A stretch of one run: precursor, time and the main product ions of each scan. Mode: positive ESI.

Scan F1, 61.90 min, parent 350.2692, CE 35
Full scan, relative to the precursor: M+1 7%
s (>25%) | 332.3318 265.0789
m (5-25%) | 132.0131 273.0165 131.1252 109.0101 205.9483 237.0916 135.0269 164.9429 230.2693 233.0774 309.1182 301.2015 326.3363 193.1946

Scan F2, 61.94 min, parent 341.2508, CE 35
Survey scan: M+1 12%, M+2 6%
s (>25%) | 323.3472
w (<5%) | 247.2783 121.0411 283.2665 299.1425 295.2061 223.0734

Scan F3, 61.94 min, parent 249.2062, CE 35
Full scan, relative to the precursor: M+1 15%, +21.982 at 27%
s (>25%) | 173.0548 114.9017 231.1787
m (5-25%) | 175.0509 116.9398 208.0112 193.1491
w (<5%) | 101.1221 203.2295 221.1209 135.0298 165.9270 151.0057 206.9191 189.0457

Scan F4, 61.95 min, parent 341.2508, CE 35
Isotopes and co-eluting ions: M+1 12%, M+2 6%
s (>25%) | 325.3060 324.6539
m (5-25%) | 297.2061 307.2513
w (<5%) | 315.3812

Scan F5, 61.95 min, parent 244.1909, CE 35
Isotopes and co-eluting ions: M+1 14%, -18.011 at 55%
s (>25%) | 226.1095

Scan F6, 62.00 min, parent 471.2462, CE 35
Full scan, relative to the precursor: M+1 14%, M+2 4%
s (>25%) | 430.0643 218.0005 447.8570
m (5-25%) | 452.9043 453.8236 327.3962 451.4562 413.0830 226.0339
w (<5%) | 353.0409 297.0673 213.0242 421.0762 407.2171 194.8494 176.9317 260.1565 371.4217

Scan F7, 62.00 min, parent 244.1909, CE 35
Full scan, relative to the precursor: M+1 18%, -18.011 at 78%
s (>25%) | 226.1523

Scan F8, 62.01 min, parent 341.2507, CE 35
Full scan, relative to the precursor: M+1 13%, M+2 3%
s (>25%) | 325.3145
w (<5%) | 247.1060

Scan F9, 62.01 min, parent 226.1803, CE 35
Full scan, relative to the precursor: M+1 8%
s (>25%) | 208.0758
w (<5%) | 180.0700

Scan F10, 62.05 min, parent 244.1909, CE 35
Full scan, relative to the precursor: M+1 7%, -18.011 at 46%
s (>25%) | 226.1511

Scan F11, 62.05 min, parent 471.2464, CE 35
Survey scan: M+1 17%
s (>25%) | 429.9768 447.8143 217.9871
m (5-25%) | 453.3712
w (<5%) | 409.7607 142.0908 317.7487 176.9552 287.2137

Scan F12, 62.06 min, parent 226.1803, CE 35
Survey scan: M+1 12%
s (>25%) | 208.1180
m (5-25%) | 180.1909
w (<5%) | 198.0938

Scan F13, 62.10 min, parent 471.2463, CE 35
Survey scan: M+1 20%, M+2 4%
s (>25%) | 430.0678 217.9323
m (5-25%) | 447.3690 452.9919 465.1786 453.6534 448.0808 461.9572 432.0685
w (<5%) | 381.0592 176.8964 205.1317 415.2390 411.2594 314.1428 341.2217 409.3138 445.3680

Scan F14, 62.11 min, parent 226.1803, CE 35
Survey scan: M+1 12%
s (>25%) | 208.1050
w (<5%) | 180.1418

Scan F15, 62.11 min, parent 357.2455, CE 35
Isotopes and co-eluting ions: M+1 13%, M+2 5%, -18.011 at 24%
s (>25%) | 339.4107
m (5-25%) | 316.0095 314.7962
w (<5%) | 348.3247 295.1769 311.2800 263.0803 245.2031 274.1698

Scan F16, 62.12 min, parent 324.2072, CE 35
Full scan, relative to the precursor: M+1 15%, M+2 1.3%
s (>25%) | 268.1650 269.1896
m (5-25%) | 307.3434
w (<5%) | 212.1383

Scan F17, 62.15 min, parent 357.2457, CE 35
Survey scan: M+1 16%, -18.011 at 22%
s (>25%) | 339.3685
m (5-25%) | 316.0075 321.3011
w (<5%) | 325.3512 344.8818 298.2236 314.8615 245.0246

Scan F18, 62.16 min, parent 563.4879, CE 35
s (>25%) | 544.8735 547.9875 532.2242 504.2751 535.4387 546.2327 313.3589 255.0025 177.1371 445.5347 232.0008 371.2263 311.1059 494.7841 325.6564
m (5-25%) | 339.4156

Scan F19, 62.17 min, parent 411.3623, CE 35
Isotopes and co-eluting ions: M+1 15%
s (>25%) | 393.3160
m (5-25%) | 156.9638 229.1263 171.1169 401.6521 383.4622 337.3842 263.0131 271.2025 388.2068 260.7174 119.1023 173.1856 163.1389
w (<5%) | 313.2316 363.3493 267.2870 387.3468

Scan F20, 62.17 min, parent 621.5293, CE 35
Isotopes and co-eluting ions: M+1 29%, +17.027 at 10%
s (>25%) | 589.2697 612.4133 254.8763 593.1898

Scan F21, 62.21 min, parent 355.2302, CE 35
s (>25%) | 313.7574 326.3363 337.3037
m (5-25%) | 327.3208 331.0347 331.7589
w (<5%) | 297.3394 319.3444 295.2077

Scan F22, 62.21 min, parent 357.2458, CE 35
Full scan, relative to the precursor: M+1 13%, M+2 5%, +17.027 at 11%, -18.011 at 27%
s (>25%) | 339.3165
m (5-25%) | 316.0508 321.2413 340.2054
w (<5%) | 311.2576 315.3174 348.1848

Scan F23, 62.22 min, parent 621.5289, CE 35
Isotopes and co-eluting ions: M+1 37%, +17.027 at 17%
s (>25%) | 603.3645 615.9738 593.5587 604.0791 605.3703 253.1771 295.3665

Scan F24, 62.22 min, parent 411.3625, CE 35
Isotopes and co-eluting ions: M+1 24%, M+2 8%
s (>25%) | 375.1272 366.2805 253.2373 271.1947 357.1485 401.8358 313.1365 157.1234 269.2908 295.6755 327.3824 365.1672 273.2037 368.2132 199.1645 343.3738 384.0985 189.0809

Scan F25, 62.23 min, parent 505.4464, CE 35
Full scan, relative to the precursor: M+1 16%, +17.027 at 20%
s (>25%) | 487.3074 254.9817 313.0730 464.2848
m (5-25%) | 175.1801 193.1651 415.1716 460.0328 461.5305 382.2628 489.2254 239.1778

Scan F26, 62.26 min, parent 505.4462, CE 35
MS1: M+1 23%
s (>25%) | 487.4900 313.1552 486.8690 496.2210 407.2153 311.7043 413.8645
m (5-25%) | 371.2243 331.1224 282.9149 462.1931 254.9950 386.3844 177.0280 328.3055 213.2212 442.2542 488.4153

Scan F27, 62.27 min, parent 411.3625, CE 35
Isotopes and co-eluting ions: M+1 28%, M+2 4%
s (>25%) | 393.4462
m (5-25%) | 299.2165 369.9721 157.0958 367.0807 145.1485 374.6929 313.3652 283.2820 199.0504 402.2535 392.8291
w (<5%) | 337.4010 347.2710 175.1793 143.9536 394.2892 185.0739

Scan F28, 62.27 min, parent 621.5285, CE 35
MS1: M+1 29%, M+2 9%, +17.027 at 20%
s (>25%) | 489.2269 523.3498 603.7419 313.3205 563.5793 413.4835 269.1863 602.9598 566.1492 580.4448 291.1951 542.6022 593.2735 592.0823

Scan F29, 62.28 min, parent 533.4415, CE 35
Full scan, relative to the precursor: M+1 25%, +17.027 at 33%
s (>25%) | 282.2582 513.4228 354.3550 515.6799 370.6592 510.0121 487.4059 448.2825 489.4613 524.8447 518.1808 471.3605 355.2963

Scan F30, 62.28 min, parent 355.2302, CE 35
s (>25%) | 313.8099 337.2704 326.3852
m (5-25%) | 336.3402
w (<5%) | 239.2278 319.2781 147.1190

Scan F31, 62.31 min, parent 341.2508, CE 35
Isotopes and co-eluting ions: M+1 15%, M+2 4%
s (>25%) | 323.3474
w (<5%) | 135.1587 305.3776 147.0569

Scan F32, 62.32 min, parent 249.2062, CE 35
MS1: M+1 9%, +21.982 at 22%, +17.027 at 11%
s (>25%) | 172.9998
m (5-25%) | 114.9498 231.2045 116.9371 174.9337 203.0543
w (<5%) | 221.2701 207.9761 188.9761 193.2140

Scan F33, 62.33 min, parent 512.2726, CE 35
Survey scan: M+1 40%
s (>25%) | 494.4672 489.2048 412.3408 290.3172 265.8592 495.2701 468.1518 470.9769
m (5-25%) | 502.9505 409.3648 377.0330 467.5178

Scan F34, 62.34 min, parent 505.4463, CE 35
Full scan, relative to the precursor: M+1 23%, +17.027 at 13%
s (>25%) | 487.3090 402.0645 313.2655 485.5062 269.2235 370.9889 311.7060
m (5-25%) | 459.3171 254.9380 483.7221 488.9031 447.4713 361.2283 169.0424 314.2978 486.6914 325.2047 307.3462

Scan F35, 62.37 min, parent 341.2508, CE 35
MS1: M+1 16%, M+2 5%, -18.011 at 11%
s (>25%) | 323.2938
m (5-25%) | 247.2350 299.9326
w (<5%) | 305.3098 160.9609 243.1800

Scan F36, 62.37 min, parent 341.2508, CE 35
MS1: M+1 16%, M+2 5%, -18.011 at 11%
s (>25%) | 325.2649
m (5-25%) | 324.2659
w (<5%) | 307.2500 302.0519

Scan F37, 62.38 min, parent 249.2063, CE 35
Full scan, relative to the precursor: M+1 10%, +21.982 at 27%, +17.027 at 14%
s (>25%) | 173.0575 114.9396
m (5-25%) | 231.1308 116.9389 174.8595 100.9976
w (<5%) | 203.0511 193.0475 228.0330 108.9408

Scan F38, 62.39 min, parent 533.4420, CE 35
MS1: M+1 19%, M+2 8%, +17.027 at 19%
s (>25%) | 282.3547 515.3110 516.1743 524.3764 512.6242 459.4672 331.3547
m (5-25%) | 431.1566 497.1411 339.2959 418.6888 432.1381 492.1309

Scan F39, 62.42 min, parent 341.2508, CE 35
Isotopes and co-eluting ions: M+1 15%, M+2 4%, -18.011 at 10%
s (>25%) | 323.2681
m (5-25%) | 305.2835 300.1104 123.0951
w (<5%) | 135.0796 299.1400 285.7238 283.2823 151.1043 321.2134 106.8903 313.6836

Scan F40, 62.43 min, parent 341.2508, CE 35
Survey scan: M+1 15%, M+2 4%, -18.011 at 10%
s (>25%) | 325.3815
m (5-25%) | 315.3677
w (<5%) | 297.3131

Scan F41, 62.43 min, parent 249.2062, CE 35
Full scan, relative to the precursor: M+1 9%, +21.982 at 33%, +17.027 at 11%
s (>25%) | 173.0750 114.9217
m (5-25%) | 231.1605 117.0650 175.1499 207.7607 100.9017 203.1864 228.0851
w (<5%) | 191.0381 193.1378 134.8617 156.9945 163.0163 205.1095

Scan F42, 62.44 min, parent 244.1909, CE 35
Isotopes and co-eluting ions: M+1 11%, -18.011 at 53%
s (>25%) | 226.1290

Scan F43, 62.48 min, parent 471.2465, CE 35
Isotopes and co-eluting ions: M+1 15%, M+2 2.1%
s (>25%) | 430.2280 217.9301
m (5-25%) | 447.4615 453.2961 425.2849 384.3415 462.7159 453.9141 412.1545 313.0302
w (<5%) | 435.1812 448.1664 439.4120 389.3126 362.0174 337.2278 445.3262 195.2059

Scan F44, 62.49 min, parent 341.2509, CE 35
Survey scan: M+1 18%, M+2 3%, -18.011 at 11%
s (>25%) | 325.2745
w (<5%) | 297.1692

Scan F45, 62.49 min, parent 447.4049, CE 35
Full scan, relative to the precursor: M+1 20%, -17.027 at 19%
s (>25%) | 429.4344 312.9111 396.1982 430.3143
m (5-25%) | 148.8289 230.0278 436.9966 195.1606 359.1341 296.2843 401.3965 405.2420 356.1231 259.1710 410.8739 379.9759 372.3090 389.0470

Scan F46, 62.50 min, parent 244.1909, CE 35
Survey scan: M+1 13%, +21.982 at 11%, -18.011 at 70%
s (>25%) | 226.1684

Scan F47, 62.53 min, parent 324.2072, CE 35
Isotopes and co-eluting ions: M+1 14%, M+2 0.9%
s (>25%) | 268.1337
w (<5%) | 212.0766

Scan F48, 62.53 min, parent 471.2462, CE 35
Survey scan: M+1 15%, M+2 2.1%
s (>25%) | 430.1637 218.0371
m (5-25%) | 177.0670 453.4884 425.2906 442.7229 452.6648 331.4011 337.2782
w (<5%) | 384.1986 194.8143 462.6778 415.5090 435.0048 412.2907 312.1031 247.8061 445.8113

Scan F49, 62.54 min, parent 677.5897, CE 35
s (>25%) | 659.5822 609.9158 399.2656 380.7804 575.2988 647.3939
m (5-25%) | 347.4040 655.8873 578.9598 509.0746

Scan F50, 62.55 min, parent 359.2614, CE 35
s (>25%) | 341.3498
m (5-25%) | 318.0569 313.1982 323.3490 296.6828 225.1573
w (<5%) | 165.0350 251.3083 227.7782 160.8980 101.9998 343.3306 144.9393

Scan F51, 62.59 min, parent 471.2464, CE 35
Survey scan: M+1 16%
s (>25%) | 430.2133 217.9720
m (5-25%) | 429.5144 453.2912 176.8867 447.6998 243.0870 384.2316 443.3850
w (<5%) | 462.9983 234.0241 361.1529 387.7525 220.1104 220.9091 344.2445 445.9799 403.2143

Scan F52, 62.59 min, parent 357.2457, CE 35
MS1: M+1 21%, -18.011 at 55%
s (>25%) | 339.4103
m (5-25%) | 315.9357 321.3260
w (<5%) | 305.7126 203.1064 313.7448 312.3793 314.7845 334.9473

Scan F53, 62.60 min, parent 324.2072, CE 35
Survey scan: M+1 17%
s (>25%) | 268.1615 269.1742
m (5-25%) | 307.1695
w (<5%) | 212.1015

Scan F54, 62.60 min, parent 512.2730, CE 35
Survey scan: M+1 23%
s (>25%) | 494.5668 380.3661 493.6539 466.6886 468.9294 260.8617
m (5-25%) | 423.4620 174.9524 446.7913

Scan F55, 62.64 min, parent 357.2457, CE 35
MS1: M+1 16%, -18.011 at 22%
s (>25%) | 339.3771
m (5-25%) | 316.0583 333.7598 321.2692
w (<5%) | 297.2511 343.1720 293.3277 346.2282 315.3590 325.8087 227.0339

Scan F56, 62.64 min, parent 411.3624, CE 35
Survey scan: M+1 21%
s (>25%) | 393.2509
m (5-25%) | 132.9922 144.9978 225.2619 177.0190 128.1133 375.1538 235.2407 215.1637 203.0942 261.0985
w (<5%) | 134.9690 350.3905 293.3436 322.9805 191.0080 269.7571 229.1498

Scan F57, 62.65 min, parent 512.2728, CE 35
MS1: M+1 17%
s (>25%) | 493.9305 476.2727 488.2689 495.3002 285.2816 469.0196

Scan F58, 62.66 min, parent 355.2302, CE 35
s (>25%) | 313.7722 337.2446
m (5-25%) | 331.3448 331.9495
w (<5%) | 267.1400 309.1985 297.1241

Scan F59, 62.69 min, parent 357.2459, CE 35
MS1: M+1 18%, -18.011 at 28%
s (>25%) | 339.3852
m (5-25%) | 315.9642 321.2275
w (<5%) | 283.2928 170.9145 191.2364 296.3714

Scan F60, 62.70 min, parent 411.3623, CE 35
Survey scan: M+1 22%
s (>25%) | 393.3696
m (5-25%) | 370.2032 156.8865 257.2649 215.1773 201.1876 199.2225 380.7818 351.3727 253.2248
w (<5%) | 162.9345 145.0237 379.2380 207.0969 205.0072 229.2655 233.1589 296.7351

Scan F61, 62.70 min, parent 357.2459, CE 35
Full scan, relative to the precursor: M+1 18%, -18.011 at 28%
s (>25%) | 341.3112
m (5-25%) | 323.2109 313.3365
w (<5%) | 331.1959 233.1929 318.1515 215.1539 338.2260 255.1235 353.4017 168.9885 262.1415 251.2573 177.2071 211.0365

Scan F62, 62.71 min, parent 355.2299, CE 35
s (>25%) | 313.9127 326.3684 337.3439 313.2861
m (5-25%) | 327.4027 311.3810
w (<5%) | 267.2798 261.3241 332.3810

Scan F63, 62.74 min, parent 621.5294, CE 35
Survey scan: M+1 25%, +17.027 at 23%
s (>25%) | 603.7082 371.1844 562.1294
m (5-25%) | 621.5377 554.2304 581.2267 456.8636 563.6221 604.5569

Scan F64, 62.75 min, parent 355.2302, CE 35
s (>25%) | 313.8503 337.3055
m (5-25%) | 331.8553 331.1302

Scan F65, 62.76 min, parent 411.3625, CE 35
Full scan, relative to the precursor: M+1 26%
s (>25%) | 393.3452
m (5-25%) | 370.1106 313.3635 295.2650 161.0109 162.9786 187.1569 171.1060 159.0730 132.8914 317.3931
w (<5%) | 243.1217 406.6855 225.1514 211.1167 373.1235 199.1020 201.1677

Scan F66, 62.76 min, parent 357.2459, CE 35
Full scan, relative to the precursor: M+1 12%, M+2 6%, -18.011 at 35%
s (>25%) | 341.3223 340.4124
m (5-25%) | 313.3436 323.3222
w (<5%) | 249.0307 255.0352 310.1280 274.9785 336.8710 349.8098 341.9369 251.2990

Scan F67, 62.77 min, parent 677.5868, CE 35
s (>25%) | 311.1838 659.0634 560.9832 617.3759 505.5116 595.8332 642.3847 635.9503
m (5-25%) | 495.1146 502.2139

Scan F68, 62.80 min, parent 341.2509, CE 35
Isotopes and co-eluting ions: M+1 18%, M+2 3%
s (>25%) | 323.2595
m (5-25%) | 312.3694 135.0254
w (<5%) | 313.2903 300.1615 121.0284 108.9838 304.9574 175.0732 283.0823

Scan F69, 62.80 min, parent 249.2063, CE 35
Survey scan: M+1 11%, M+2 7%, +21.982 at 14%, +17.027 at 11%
s (>25%) | 173.0478 114.9631
m (5-25%) | 231.1355 116.8464 208.0289 174.9828
w (<5%) | 226.1660 221.0222 191.1361 193.2069

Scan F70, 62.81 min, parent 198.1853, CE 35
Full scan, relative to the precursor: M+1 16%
s (>25%) | 96.9492 82.9546 106.9511 80.9866 121.0212 95.0193 111.0344 68.9099 99.9135
m (5-25%) | 128.1033 92.9273 125.1147 78.8958 71.9009 113.9884 156.8535 179.9985 139.0742

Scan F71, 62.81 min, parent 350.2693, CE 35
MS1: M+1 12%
s (>25%) | 219.2012 132.0519
m (5-25%) | 332.2352 333.2349 304.3117 309.0678
w (<5%) | 308.3331 329.0518 322.3135 161.1128 287.2487 323.1443 240.9738 336.3805 283.1116 226.9592 313.1385 279.9161

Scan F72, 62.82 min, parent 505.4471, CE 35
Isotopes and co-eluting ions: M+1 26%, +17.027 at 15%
s (>25%) | 487.3513
m (5-25%) | 196.9525 469.1056 241.1848 313.0974 216.9742 482.8498 350.0556 330.9731 485.2090 268.2692 208.8894 486.3417 370.7531 255.0338

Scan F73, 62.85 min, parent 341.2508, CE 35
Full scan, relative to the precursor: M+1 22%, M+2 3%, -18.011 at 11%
s (>25%) | 323.2480
m (5-25%) | 247.1837
w (<5%) | 305.2216 283.2072 217.1515 135.0467

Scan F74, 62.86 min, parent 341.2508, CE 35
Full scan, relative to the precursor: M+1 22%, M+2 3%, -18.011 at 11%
s (>25%) | 325.3254
m (5-25%) | 314.2999
w (<5%) | 315.3264 301.9878 247.1826

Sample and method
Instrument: LTQ-FT (Thermo Fisher Scientific)
Sample: blank injection
Data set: LC-MS analysis of parsley
